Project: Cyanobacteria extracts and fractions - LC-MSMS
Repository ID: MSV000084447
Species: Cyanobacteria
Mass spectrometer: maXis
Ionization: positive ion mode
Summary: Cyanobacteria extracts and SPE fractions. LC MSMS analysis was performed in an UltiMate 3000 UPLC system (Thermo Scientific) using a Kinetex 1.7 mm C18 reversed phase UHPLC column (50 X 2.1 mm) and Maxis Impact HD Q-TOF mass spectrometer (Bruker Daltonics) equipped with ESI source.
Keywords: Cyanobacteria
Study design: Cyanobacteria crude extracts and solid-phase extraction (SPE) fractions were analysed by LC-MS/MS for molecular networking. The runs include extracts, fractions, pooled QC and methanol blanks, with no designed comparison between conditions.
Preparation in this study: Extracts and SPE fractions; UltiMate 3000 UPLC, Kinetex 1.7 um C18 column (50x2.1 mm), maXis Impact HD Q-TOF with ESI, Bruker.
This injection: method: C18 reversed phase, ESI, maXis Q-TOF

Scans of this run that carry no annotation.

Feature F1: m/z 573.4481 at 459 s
**other peaks, 0-25%** 133.075, 147.090, 149.107, 333.194, 391.283, 434.338, 435.341, 571.415
**main peaks, 25-100%** 433.334, 573.447

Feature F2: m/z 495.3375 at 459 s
**other peaks, 0-25%** 125.105, 134.074, 221.101, 380.266, 390.282, 420.237, 452.298, 475.362, 493.363
**main peaks, 25-100%** 495.336

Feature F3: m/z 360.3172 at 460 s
**other peaks, 0-25%** 103.022, 106.043, 122.068, 256.249
**main peaks, 25-100%** 105.039, 360.317

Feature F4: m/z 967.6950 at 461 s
**other peaks, 0-25%** 147.058, 233.143, 501.341, 615.405, 655.403, 936.605, 963.582, 964.611, 965.683
**main peaks, 25-100%** 967.695

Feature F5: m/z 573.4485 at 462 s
**other peaks, 0-25%** 175.127, 177.066, 207.080, 263.222, 275.186, 277.198, 433.329, 571.376, 571.432
**main peaks, 25-100%** 573.449

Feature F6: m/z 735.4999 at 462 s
**other peaks, 0-25%** 161.111, 212.150, 363.277, 565.516, 716.508, 732.370, 732.417, 732.516, 733.538
**main peaks, 25-100%** 735.500

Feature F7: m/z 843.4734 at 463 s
**other peaks, 0-25%** 515.240, 517.248, 534.265, 825.462, 826.468, 841.484, 841.581
**main peaks, 25-100%** 535.267, 536.273, 843.471

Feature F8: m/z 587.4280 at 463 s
**other peaks, 0-25%** 145.074, 307.178, 313.167, 333.193, 335.206, 585.363
**main peaks, 25-100%** 331.177, 332.182, 585.435, 587.428

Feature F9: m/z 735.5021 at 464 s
**other peaks, 0-25%** 150.066, 337.168, 355.177, 732.403, 732.457, 732.514, 733.407, 733.477, 733.540
**main peaks, 25-100%** 735.501

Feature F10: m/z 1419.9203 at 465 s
**other peaks, 0-25%** 97.032, 155.045, 241.093, 263.185, 741.465, 829.473, 1415.651, 1416.163, 1417.956
**main peaks, 25-100%** 1419.917

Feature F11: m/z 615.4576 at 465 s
**other peaks, 0-25%** 329.231, 331.178, 333.195, 336.211, 338.221, 359.211, 612.431
**main peaks, 25-100%** 335.210, 613.443, 615.455

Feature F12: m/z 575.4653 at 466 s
**other peaks, 0-25%** 107.055, 109.071, 121.072, 123.053, 135.091, 277.201, 433.332, 434.339
**main peaks, 25-100%** 435.341, 573.445

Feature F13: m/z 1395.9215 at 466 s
**other peaks, 0-25%** 241.087, 255.107, 709.449, 1392.772, 1392.948, 1393.609, 1393.812, 1393.913, 1394.112
**main peaks, 25-100%** 1395.920

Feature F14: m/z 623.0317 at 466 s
**other peaks, 0-25%** 331.942, 393.963, 413.971, 415.965, 455.981, 475.989
**main peaks, 25-100%** 477.985, 540.004, 558.014, 623.032

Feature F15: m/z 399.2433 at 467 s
**other peaks, 0-25%** 95.054, 135.090, 137.033, 170.979, 173.075, 247.226, 302.132
**main peaks, 25-100%** 188.995, 301.128, 399.243

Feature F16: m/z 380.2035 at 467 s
**other peaks, 0-25%** 93.037, 95.055, 99.921, 135.090, 150.001, 151.003, 167.011, 339.180
**main peaks, 25-100%** 97.923, 148.998

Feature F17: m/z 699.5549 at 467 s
**other peaks, 0-25%** 460.223, 461.226, 533.249, 548.278, 549.274, 696.479, 697.350, 697.499, 697.548
**main peaks, 25-100%** 699.555

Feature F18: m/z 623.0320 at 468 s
**other peaks, 0-25%** 331.944, 393.964, 413.970, 415.967, 455.981, 475.989
**main peaks, 25-100%** 477.986, 540.004, 558.015, 623.032

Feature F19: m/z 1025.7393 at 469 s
**other peaks, 0-25%** 646.164, 648.163, 1021.611, 1022.636, 1023.591, 1023.685
**main peaks, 25-100%** 1025.740

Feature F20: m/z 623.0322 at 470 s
**other peaks, 0-25%** 393.962, 413.970, 415.965, 455.983, 475.990, 596.183
**main peaks, 25-100%** 477.985, 540.004, 558.014, 623.032

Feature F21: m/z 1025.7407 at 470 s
**other peaks, 0-25%** 173.134, 268.033, 269.104, 633.151, 646.171, 1021.698, 1022.649, 1023.632, 1023.715
**main peaks, 25-100%** 1025.740

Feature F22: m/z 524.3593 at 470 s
**other peaks, 0-25%** 109.071, 115.081, 151.121, 252.861, 463.313, 505.377, 521.366, 522.361, 522.613
**main peaks, 25-100%** 524.358

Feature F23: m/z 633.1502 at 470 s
**other peaks, 0-25%** 177.067, 225.040, 353.161, 357.062, 533.255, 613.408, 630.469, 631.350
**main peaks, 25-100%** 631.462, 633.152

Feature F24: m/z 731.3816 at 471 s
**other peaks, 0-25%** 534.256, 670.386, 689.399, 729.448
**main peaks, 25-100%** 535.267, 687.393, 688.390, 728.517, 729.511, 731.382

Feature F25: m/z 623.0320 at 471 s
**other peaks, 0-25%** 331.942, 393.963, 413.971, 415.965, 455.982, 475.989
**main peaks, 25-100%** 477.984, 540.004, 558.015, 623.031

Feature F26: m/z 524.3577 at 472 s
**other peaks, 0-25%** 81.034, 95.051, 133.073, 262.239, 457.400, 503.410, 521.345, 522.333, 522.387
**main peaks, 25-100%** 524.358

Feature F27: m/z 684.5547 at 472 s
**other peaks, 0-25%** 186.124, 313.283, 496.454, 681.488, 682.474
**main peaks, 25-100%** 298.261, 299.264, 312.280, 495.445, 511.410

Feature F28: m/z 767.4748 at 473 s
**other peaks, 0-25%** 194.987, 335.246, 489.244, 490.247, 519.294, 520.293, 764.513, 765.517, 765.576
**main peaks, 25-100%** 767.473

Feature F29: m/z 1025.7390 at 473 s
**other peaks, 0-25%** 437.184, 563.265, 564.270, 585.248, 1021.699, 1022.622, 1022.710, 1023.635, 1023.732
**main peaks, 25-100%** 1025.740

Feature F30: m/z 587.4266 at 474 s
**other peaks, 0-25%** 177.068, 333.193, 334.192, 336.253, 521.256, 549.244, 584.429, 585.434, 587.424
**main peaks, 25-100%** 585.245

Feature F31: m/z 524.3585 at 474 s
**other peaks, 0-25%** 139.049, 167.048, 184.868, 195.119, 341.299, 521.339, 521.387, 522.379, 522.430
**main peaks, 25-100%** 524.358

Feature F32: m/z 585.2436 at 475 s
**other peaks, 0-25%** 95.053, 109.070, 135.091, 315.183, 331.182, 558.010, 582.426, 583.390
**main peaks, 25-100%** 333.192, 585.246

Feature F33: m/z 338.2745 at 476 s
**other peaks, 0-25%** 134.069, 135.071, 199.946, 266.175, 267.183
**main peaks, 25-100%** 338.274

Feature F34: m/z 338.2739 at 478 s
**other peaks, 0-25%** 133.063, 135.072, 199.946, 256.248, 266.175, 267.183, 268.189
**main peaks, 25-100%** 134.069, 338.274

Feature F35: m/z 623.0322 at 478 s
**other peaks, 0-25%** 331.942, 393.963, 413.968, 415.966, 455.980, 475.989
**main peaks, 25-100%** 477.985, 540.004, 558.015, 623.032

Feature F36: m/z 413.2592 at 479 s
**other peaks, 0-25%** 137.104, 170.982, 188.995, 190.000, 302.134, 352.352, 411.333
**main peaks, 25-100%** 301.128, 413.260

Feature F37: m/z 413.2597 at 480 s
**other peaks, 0-25%** 170.982, 188.995, 189.998, 302.132
**main peaks, 25-100%** 301.128, 413.260

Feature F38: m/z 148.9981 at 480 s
**other peaks, 0-25%** 66.003, 79.991, 94.006, 111.013, 122.004
**main peaks, 25-100%** 65.001, 93.001, 121.001, 148.998

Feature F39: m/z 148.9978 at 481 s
**other peaks, 0-25%** 66.004, 94.004, 111.013, 122.006
**main peaks, 25-100%** 65.001, 93.001, 121.002, 148.998

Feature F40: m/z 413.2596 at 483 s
**other peaks, 0-25%** 170.982, 188.995, 302.132
**main peaks, 25-100%** 301.129, 413.260

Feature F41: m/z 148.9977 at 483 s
**other peaks, 0-25%** 66.005, 94.005, 111.014, 122.004
**main peaks, 25-100%** 65.001, 93.001, 121.002, 148.998

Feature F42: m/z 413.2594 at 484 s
**other peaks, 0-25%** 170.982, 188.995, 189.999, 302.132
**main peaks, 25-100%** 301.129, 413.259

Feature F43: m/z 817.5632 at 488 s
**other peaks, 0-25%** 301.128, 415.265, 429.282, 517.273
**main peaks, 25-100%** 413.259, 414.264, 427.276, 428.279

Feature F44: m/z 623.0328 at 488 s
**other peaks, 0-25%** 393.963, 413.970, 415.966, 455.982, 475.990, 541.006
**main peaks, 25-100%** 477.986, 540.004, 558.015, 623.032

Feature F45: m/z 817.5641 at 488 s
**other peaks, 0-25%** 301.129, 415.266, 428.280, 429.284, 517.273, 543.291
**main peaks, 25-100%** 413.260, 414.264, 427.276

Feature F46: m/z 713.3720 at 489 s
**other peaks, 0-25%** 413.264, 507.266, 534.259, 535.269, 536.270, 537.287, 685.377, 711.356, 711.480
**main peaks, 25-100%** 713.372

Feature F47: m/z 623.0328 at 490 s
**other peaks, 0-25%** 331.944, 393.964, 413.970, 415.967, 455.983, 475.990
**main peaks, 25-100%** 477.985, 540.004, 558.016, 623.032

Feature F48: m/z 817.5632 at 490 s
**other peaks, 0-25%** 301.128, 415.267, 428.280, 429.281, 517.274, 543.289
**main peaks, 25-100%** 413.260, 414.262, 427.275

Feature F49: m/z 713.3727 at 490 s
**other peaks, 0-25%** 326.295, 413.259, 535.268, 536.271, 685.381, 686.368, 710.502, 710.544, 711.506
**main peaks, 25-100%** 713.372

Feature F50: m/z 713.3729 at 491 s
**other peaks, 0-25%** 413.255, 507.276, 534.259, 535.268, 536.272, 537.276, 685.378, 686.380, 711.495
**main peaks, 25-100%** 713.372

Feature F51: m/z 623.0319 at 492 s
**other peaks, 0-25%** 331.942, 393.963, 413.972, 415.966, 455.983, 475.990
**main peaks, 25-100%** 477.985, 540.004, 558.016, 623.031

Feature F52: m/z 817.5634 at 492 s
**other peaks, 0-25%** 301.128, 415.263, 428.281, 429.284, 815.561, 817.575
**main peaks, 25-100%** 413.259, 414.263, 427.276

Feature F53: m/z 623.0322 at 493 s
**other peaks, 0-25%** 331.943, 393.963, 413.970, 415.966, 455.982, 475.988
**main peaks, 25-100%** 477.986, 540.004, 558.015, 623.032

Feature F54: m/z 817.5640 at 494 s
**other peaks, 0-25%** 301.128, 415.265, 428.278, 429.284, 814.543, 815.608, 817.572
**main peaks, 25-100%** 413.260, 414.263, 427.276

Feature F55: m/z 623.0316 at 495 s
**other peaks, 0-25%** 331.943, 393.963, 413.970, 415.966, 455.982, 475.990
**main peaks, 25-100%** 477.984, 540.004, 558.014, 623.031

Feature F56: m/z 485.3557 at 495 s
**other peaks, 0-25%** 184.871, 219.045, 228.217, 255.226, 283.244, 287.132, 441.286, 442.297, 483.376
**main peaks, 25-100%** 485.355

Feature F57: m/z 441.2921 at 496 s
**other peaks, 0-25%** 170.980, 175.057, 184.869, 191.158, 315.142, 414.383, 439.207, 439.251, 439.281
**main peaks, 25-100%** 441.293

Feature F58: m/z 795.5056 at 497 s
**other peaks, 0-25%** 184.052, 194.983, 309.234, 493.274, 494.277, 543.295, 544.295, 792.540, 793.495
**main peaks, 25-100%** 795.506

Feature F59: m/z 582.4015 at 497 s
**other peaks, 0-25%** 123.088, 187.125, 265.234, 441.291, 442.297, 579.311, 579.405, 580.366, 580.448
**main peaks, 25-100%** 582.401

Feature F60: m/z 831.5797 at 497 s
**other peaks, 0-25%** 301.131, 315.143, 427.275, 439.281, 443.301, 829.558
**main peaks, 25-100%** 413.259, 414.260, 441.293, 442.294

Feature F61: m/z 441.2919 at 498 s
**other peaks, 0-25%** 152.931, 170.983, 184.873, 188.995, 315.144, 316.149, 333.164, 439.276
**main peaks, 25-100%** 441.291

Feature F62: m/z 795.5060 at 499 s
**other peaks, 0-25%** 194.980, 491.258, 492.263, 493.276, 543.290, 545.303, 792.543, 793.503, 793.555
**main peaks, 25-100%** 795.506

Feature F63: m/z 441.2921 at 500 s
**other peaks, 0-25%** 123.087, 160.037, 170.981, 172.957, 188.994, 245.132, 315.145, 316.153, 359.028
**main peaks, 25-100%** 441.291

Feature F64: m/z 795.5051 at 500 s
**other peaks, 0-25%** 491.258, 492.263, 493.273, 494.277, 543.290, 545.305, 546.311, 792.537, 793.523
**main peaks, 25-100%** 795.506

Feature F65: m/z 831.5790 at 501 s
**other peaks, 0-25%** 301.128, 307.214, 415.265, 443.300
**main peaks, 25-100%** 413.259, 414.263, 441.292, 442.295

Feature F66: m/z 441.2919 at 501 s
**other peaks, 0-25%** 170.982, 171.984, 188.998, 315.145, 316.148
**main peaks, 25-100%** 441.291

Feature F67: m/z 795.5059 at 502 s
**other peaks, 0-25%** 149.106, 194.982, 441.287, 491.262, 493.278, 543.290, 792.432, 792.546, 793.546
**main peaks, 25-100%** 795.508

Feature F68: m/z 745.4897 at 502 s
**other peaks, 0-25%** 299.043, 442.301, 491.257, 495.296, 577.512, 742.506, 743.589
**main peaks, 25-100%** 441.293, 743.523, 745.492

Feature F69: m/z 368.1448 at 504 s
**other peaks, 0-25%** 200.948, 201.941
**main peaks, 25-100%** 165.954, 166.962, 199.946

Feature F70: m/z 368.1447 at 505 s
**other peaks, 0-25%** 166.962, 167.962, 200.948, 201.942
**main peaks, 25-100%** 165.955, 199.946

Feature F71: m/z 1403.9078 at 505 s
**other peaks, 0-25%** 155.084, 441.295, 442.304, 710.434
**main peaks, 25-100%** 1403.911

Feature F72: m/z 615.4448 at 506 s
**other peaks, 0-25%** 163.049, 178.068, 208.082, 239.108, 253.124, 283.138, 284.141, 612.426
**main peaks, 25-100%** 177.066, 207.080

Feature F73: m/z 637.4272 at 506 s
**other peaks, 0-25%** 208.082, 253.124, 284.140, 337.149, 359.194, 635.480, 637.428
**main peaks, 25-100%** 177.066, 207.080, 283.138

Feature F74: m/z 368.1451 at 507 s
**other peaks, 0-25%** 166.962, 200.949, 201.943
**main peaks, 25-100%** 165.955, 199.945

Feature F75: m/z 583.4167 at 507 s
**other peaks, 0-25%** 163.048, 178.070, 208.079, 239.105, 329.160, 442.301, 581.446
**main peaks, 25-100%** 177.066, 207.079, 441.293

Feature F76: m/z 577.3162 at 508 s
**other peaks, 0-25%** 435.249, 447.215, 507.273, 508.276, 534.260, 536.271, 537.274, 549.322
**main peaks, 25-100%** 535.269, 577.316

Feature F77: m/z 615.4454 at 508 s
**other peaks, 0-25%** 123.089, 239.108, 595.473, 611.926
**main peaks, 25-100%** 177.067, 207.080, 335.246, 424.360, 612.427, 613.482

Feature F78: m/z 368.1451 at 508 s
**other peaks, 0-25%** 200.948, 201.944, 284.283
**main peaks, 25-100%** 165.955, 166.962, 199.945

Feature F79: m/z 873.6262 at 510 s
**other peaks, 0-25%** 315.146, 443.298, 453.292, 457.313
**main peaks, 25-100%** 441.292, 442.295, 455.308, 456.312

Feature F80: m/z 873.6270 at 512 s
**other peaks, 0-25%** 443.296, 457.315
**main peaks, 25-100%** 441.292, 442.296, 455.308, 456.312

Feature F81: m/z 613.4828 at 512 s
**other peaks, 0-25%** 175.126, 177.066, 207.079, 283.138, 355.059, 610.427, 610.911
**main peaks, 25-100%** 611.425, 611.924, 613.482

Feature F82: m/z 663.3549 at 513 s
**other peaks, 0-25%** 536.271, 575.302, 576.304, 579.324, 621.306, 622.310
**main peaks, 25-100%** 535.269, 577.317, 578.321, 663.355

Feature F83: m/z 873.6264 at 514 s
**other peaks, 0-25%** 442.295, 443.297, 457.316
**main peaks, 25-100%** 441.293, 455.308, 456.312

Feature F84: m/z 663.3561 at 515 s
**other peaks, 0-25%** 456.315, 536.270, 575.305, 621.306
**main peaks, 25-100%** 455.309, 535.271, 577.315, 578.327, 661.500, 663.357

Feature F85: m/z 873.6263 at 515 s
**other peaks, 0-25%** 457.313
**main peaks, 25-100%** 441.293, 442.297, 455.309, 456.312

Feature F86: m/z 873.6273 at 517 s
**other peaks, 0-25%** 442.296, 457.317, 870.625, 871.592
**main peaks, 25-100%** 441.292, 455.308, 456.313

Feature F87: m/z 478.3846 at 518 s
**other peaks, 0-25%** 98.951, 147.092, 150.001, 249.029, 254.034, 271.036, 365.157
**main peaks, 25-100%** 148.998, 253.026, 309.092

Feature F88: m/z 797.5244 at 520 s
**other peaks, 0-25%** 194.980, 455.307, 493.273, 495.292, 627.496, 628.497, 794.520, 795.548, 795.589
**main peaks, 25-100%** 797.524

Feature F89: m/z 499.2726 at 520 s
**other peaks, 0-25%** 184.862, 315.145, 331.169, 345.207, 457.325, 497.264
**main peaks, 25-100%** 455.306, 456.312, 499.270

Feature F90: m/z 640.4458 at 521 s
**other peaks, 0-25%** 441.304, 518.491, 619.462, 637.379, 637.470, 637.528, 638.392, 638.434, 638.486
**main peaks, 25-100%** 640.445

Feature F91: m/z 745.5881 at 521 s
**other peaks, 0-25%** 105.038, 418.307, 419.308, 493.270, 743.507, 743.562
**main peaks, 25-100%** 134.069, 446.301, 447.302, 742.560

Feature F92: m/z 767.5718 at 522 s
**other peaks, 0-25%** 194.982, 455.309, 456.310, 577.510, 739.390, 764.480, 764.540, 765.519, 765.563
**main peaks, 25-100%** 767.572

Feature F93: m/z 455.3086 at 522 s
**other peaks, 0-25%** 138.954, 184.869, 251.085, 315.140, 346.212, 363.216
**main peaks, 25-100%** 120.937, 233.074, 345.206, 455.307

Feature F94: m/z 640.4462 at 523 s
**other peaks, 0-25%** 205.085, 329.164, 363.170, 469.322, 500.475, 518.495, 619.454, 637.467, 638.462
**main peaks, 25-100%** 640.443

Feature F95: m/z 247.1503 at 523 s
**other peaks, 0-25%** 107.029, 125.062, 149.067, 165.088, 189.095
**main peaks, 25-100%** 124.058, 148.062

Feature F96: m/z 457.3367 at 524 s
**other peaks, 0-25%** 234.076, 251.085, 346.212, 347.216, 363.212
**main peaks, 25-100%** 120.937, 233.073, 345.205, 455.307, 457.338

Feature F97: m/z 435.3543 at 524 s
**other peaks, 0-25%** 85.068, 116.965, 150.002, 184.869, 252.866
**main peaks, 25-100%** 98.952, 148.998

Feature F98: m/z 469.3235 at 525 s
**other peaks, 0-25%** 90.943, 95.052, 123.012, 184.867, 186.990, 284.799, 329.162, 467.299, 467.367
**main peaks, 25-100%** 469.326

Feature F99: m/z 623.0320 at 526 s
**other peaks, 0-25%** 331.943, 393.964, 413.971, 415.968, 455.983, 475.991
**main peaks, 25-100%** 477.986, 540.004, 558.015, 623.031

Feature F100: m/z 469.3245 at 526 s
**other peaks, 0-25%** 109.068, 209.058, 315.140, 329.163, 467.327, 467.362
**main peaks, 25-100%** 469.322
